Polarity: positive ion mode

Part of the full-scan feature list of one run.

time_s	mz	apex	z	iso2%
160	402.234	6.2e3	-	-
160	437.709	6.0e3	-	-
160	481.222	5.5e3	-	-
160	393.209	2.1e4	-	-
160	371.224	1.4e4	-	-
160	305.166	8.3e3	2	-
160	360.213	6.2e3	-	-
160	673.338	5.9e3	-	-
160	415.728	5.4e3	-	-
160	201.124	4.8e3	-	-
160	449.939	2.4e4	3	-
160	493.786	1.8e4	2	-
160	398.733	1.7e4	2	-
160	497.269	1.6e4	2	-
160	561.312	9.3e3	2	-
160	674.400	8.7e3	2	-
160	556.306	5.4e3	-	-
160	552.262	5.3e3	-	-
160	488.281	5.2e3	-	-
161	601.329	2.2e4	2	-
161	661.832	1.6e4	2	-
161	374.541	1.3e4	3	-
161	390.890	7.8e3	3	-
161	696.306	7.2e3	-	-
161	414.917	6.9e3	3	-
161	604.802	5.8e3	2	-
161	454.207	5.3e3	3	-
161	400.487	1.9e4	2	-
161	400.739	1.9e4	-	-
161	704.338	1.7e4	2	-
161	533.642	1.5e4	3	-
161	526.304	1.2e4	2	-
161	589.273	1.0e4	2	-
161	458.748	5.1e3	-	-
161	465.254	2.0e4	2	-
161	642.318	1.2e4	3	-
161	245.186	1.1e4	-	-
161	433.192	9.8e3	-	-
161	445.906	8.5e3	-	-
161	409.216	7.6e3	2	-
161	257.979	6.3e3	-	-
161	416.240	6.2e3	-	-
161	411.723	5.5e3	-	-
162	544.287	1.3e4	3	-
162	543.614	1.0e4	3	-
162	350.209	6.7e3	3	-
162	387.164	6.0e3	-	-
162	518.268	4.7e3	3	-
162	529.274	1.1e4	-	-
162	529.022	9.7e3	2	-
162	147.091	8.5e3	-	-
162	580.292	7.7e3	3	-
162	373.222	5.3e3	-	-
162	220.063	5.1e3	-	-
162	328.223	1.7e4	1	-
162	446.231	1.6e4	-	-
162	632.323	1.2e4	1	-
162	458.310	1.0e4	-	-
162	653.302	8.5e3	2	-
162	413.239	8.2e3	2	-
162	446.558	7.6e3	-	-
162	668.841	7.2e3	2	-
162	558.950	6.0e3	3	-
162	541.281	5.9e3	2	-
162	328.903	4.9e3	-	-
162	441.230	4.7e3	-	-
163	728.361	1.8e4	2	-
163	437.866	1.7e4	3	-
163	493.286	1.3e4	-	-
163	550.646	6.5e3	3	-
163	660.844	6.3e3	2	-
163	335.639	5.6e3	-	-
163	404.180	5.3e3	3	-
163	374.174	4.9e3	-	-
163	485.912	2.5e4	3	-
163	498.562	7.1e3	-	-
163	645.824	6.7e3	-	-
163	584.342	6.2e3	-	-
163	328.649	5.9e3	-	-
163	430.265	1.2e4	-	-
163	402.745	7.2e3	-	-
164	710.291	1.6e4	-	-
164	556.790	5.7e3	2	-
164	517.302	2.2e4	1	-
164	434.906	1.9e4	3	-
164	651.852	1.2e4	2	-
164	549.280	8.2e3	2	-
164	539.280	8.0e3	-	-
164	920.453	7.9e3	2	-
164	371.527	7.4e3	3	-
164	386.730	7.3e3	2	-
164	526.771	7.2e3	-	-
164	606.646	7.1e3	3	-
164	589.789	6.6e3	2	-
164	320.724	6.6e3	-	-
164	535.282	6.6e3	-	-
164	640.439	6.3e3	-	-
164	427.224	6.3e3	3	-
164	481.252	5.7e3	2	-
164	543.282	5.6e3	2	-
